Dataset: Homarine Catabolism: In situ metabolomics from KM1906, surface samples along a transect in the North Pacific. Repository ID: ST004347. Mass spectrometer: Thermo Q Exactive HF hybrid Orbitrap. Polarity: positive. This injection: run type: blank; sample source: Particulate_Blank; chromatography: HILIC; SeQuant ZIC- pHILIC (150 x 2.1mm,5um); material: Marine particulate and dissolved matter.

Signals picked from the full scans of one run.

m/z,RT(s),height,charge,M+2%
179.041,550,4.3e5,-,-
285.047,550,3.6e5,-,-
605.063,550,2.8e5,1,103
550.063,550,2.8e5,-,-
194.118,550,2.2e5,-,-
198.004,550,1.8e5,-,-
152.046,550,1.3e5,-,-
417.555,550,1.3e5,-,-
505.048,550,1.1e5,-,-
198.011,551,3.8e5,-,-
551.062,551,3.6e5,-,-
442.060,551,3.5e5,-,-
445.055,551,1.5e5,-,-
200.008,551,1.3e5,-,-
164.960,551,1.1e5,-,-
177.043,552,4.6e5,-,-
450.048,552,2.7e5,-,-
287.044,552,2.5e5,-,-
283.050,552,2.1e5,-,-
609.057,552,1.7e5,1,41
713.067,553,6.6e6,1,86
711.070,553,5.7e6,1,-
717.061,553,3.2e6,1,43
709.073,553,2.8e6,1,-
446.054,553,1.1e6,-,-
340.047,553,9.7e5,-,-
499.057,553,9.0e5,1,81
497.060,553,7.6e5,1,-
707.076,553,6.8e5,-,-
448.051,553,6.8e5,-,-
552.060,553,6.6e5,-,-
553.059,553,5.2e5,-,-
156.984,553,4.7e5,-,-
393.050,553,4.4e5,-,-
391.053,553,4.4e5,-,-
154.980,553,4.1e5,-,-
342.044,553,3.8e5,-,-
503.051,553,3.3e5,-,-
658.067,553,2.9e5,1,109
495.063,553,2.5e5,-,-
395.047,553,2.3e5,-,-
556.054,553,2.2e5,-,-
115.958,553,2.1e5,-,-
603.066,553,1.6e5,1,-
656.070,553,1.6e5,-,-
181.038,553,1.6e5,-,-
716.025,553,1.3e5,-,-
419.552,553,1.3e5,-,-
418.553,553,1.2e5,-,-
664.058,553,1.2e5,-,-
723.052,553,1.2e5,-,-
195.010,553,1.1e5,-,-
721.055,554,3.9e5,-,-
158.981,554,1.7e5,-,-
152.983,555,5.1e5,-,-
170.994,555,1.9e5,1,88
94.546,555,1.9e5,-,-
168.961,557,1.2e5,-,-
182.033,559,9.4e5,1,47
141.006,559,5.4e5,1,42
159.017,559,1.9e5,-,-
95.044,560,2.6e5,-,-
353.936,563,1.5e5,-,-
112.062,563,1.2e5,-,-
269.035,565,3.3e5,-,-
105.074,565,1.4e5,-,-
297.050,565,1.2e5,-,-
339.264,565,1.2e5,-,-
324.077,565,1.1e5,-,-
284.197,565,1.1e5,-,-
86.061,567,3.4e5,1,-
296.046,567,2.6e6,-,-
111.092,568,2.8e5,-,-
354.051,573,1.3e5,-,-
143.082,574,4.8e5,1,-
132.102,575,2.2e5,1,-
104.071,576,2.6e6,-,-
146.980,581,2.1e5,-,-
144.982,584,4.6e5,-,-
122.007,584,2.6e5,-,-
341.104,588,2.7e5,-,-
86.061,588,3.0e5,-,-
162.112,589,1.1e5,-,-
135.047,590,1.6e6,1,5
309.041,602,6.3e5,-,-
88.076,603,4.3e5,-,-
60.058,604,1.1e5,-,-
236.149,606,1.3e5,-,-
312.041,610,1.2e5,-,-
86.061,612,2.7e5,-,-
205.068,615,1.2e5,-,-
86.061,628,2.7e5,-,-
60.058,629,1.1e5,-,-
86.061,631,2.4e5,-,-
92.037,633,7.8e5,-,-
148.106,633,3.2e5,1,-
95.044,634,3.4e5,-,-
183.099,640,1.4e5,-,-
157.074,641,4.0e6,1,-
111.069,641,1.4e6,1,-
